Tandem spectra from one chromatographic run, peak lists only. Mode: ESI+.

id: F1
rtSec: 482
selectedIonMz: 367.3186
mass: [367.3134,365.1325,85.0274,109.1007,81.0713,196.8740,365.2160,122.9322,191.0275,193.0769,309.1139,111.1163,233.2334,346.6733,165.0864,209.1222,236.9061]
relInt: [100,52,8,8,7,7,6,6,6,6,6,5,5,5,5,5,5]

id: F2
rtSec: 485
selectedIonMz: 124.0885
mass: [124.0870,83.0597,116.9619,107.0564]
relInt: [100,1,1,1]

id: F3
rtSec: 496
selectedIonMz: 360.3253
mass: [360.3279,226.9578,195.0047,82.9404,273.7378,317.0057,157.0449,243.0051,316.1990,330.2498,190.8911,191.9048,192.9899,339.2490,343.3102,337.9553,162.9140,313.2706]
relInt: [100,15,11,10,8,8,8,8,8,7,7,7,7,7,6,6,6,6]

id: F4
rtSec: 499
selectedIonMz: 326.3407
mass: [184.8896,284.2975,261.8904,279.9016,115.9646,158.9580,263.8552,302.1833,126.0238,309.7759,189.0512,300.1843,238.8773,242.9325,243.8865,90.9759,285.2959]
relInt: [100,88,59,53,51,47,44,42,41,39,34,34,31,31,31,27,27]

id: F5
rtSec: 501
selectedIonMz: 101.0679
mass: [101.0707,98.0109]
relInt: [100,6]

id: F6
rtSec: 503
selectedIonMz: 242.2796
mass: [184.8893,134.0805,226.1069,205.1987]
relInt: [100,74,52,43]

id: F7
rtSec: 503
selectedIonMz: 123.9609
mass: [123.9648,118.1127,82.0671,84.0444,107.0595,108.0455,83.0601]
relInt: [100,88,71,71,56,51,49]

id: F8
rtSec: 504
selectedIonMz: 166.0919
mass: [124.0864,125.0923,120.0808,148.0883,83.0593,125.0715,84.0434,107.0604,149.0780,123.0912]
relInt: [100,18,14,11,10,8,7,5,5,4]

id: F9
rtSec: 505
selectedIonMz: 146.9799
mass: [123.9632,130.0078,123.9384,121.9633]
relInt: [100,10,8,6]

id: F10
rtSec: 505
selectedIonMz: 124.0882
mass: [124.0862,83.0589,83.0464,84.0619,119.9406,116.9723]
relInt: [100,2,1,1,1,1]

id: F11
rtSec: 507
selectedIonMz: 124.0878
mass: [124.0863,83.0586,115.9618]
relInt: [100,2,1]

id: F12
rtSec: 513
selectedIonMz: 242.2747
mass: [204.1002,222.2204,86.1043,101.0664,173.0711,85.1001,203.0903,239.8739,203.1304,139.1097]
relInt: [100,87,80,80,80,73,73,67,60,57]

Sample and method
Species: Homo sapiens
Instrument: impact
Sample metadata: method: C18 reverse phase, ESI positive, Maxis Impact HD; clinical group: healthy; time: day 24; material: feces; extract: ethanol-water (9:1)
Title: Malawi Legume Study
Keywords: Stool, metabolomics
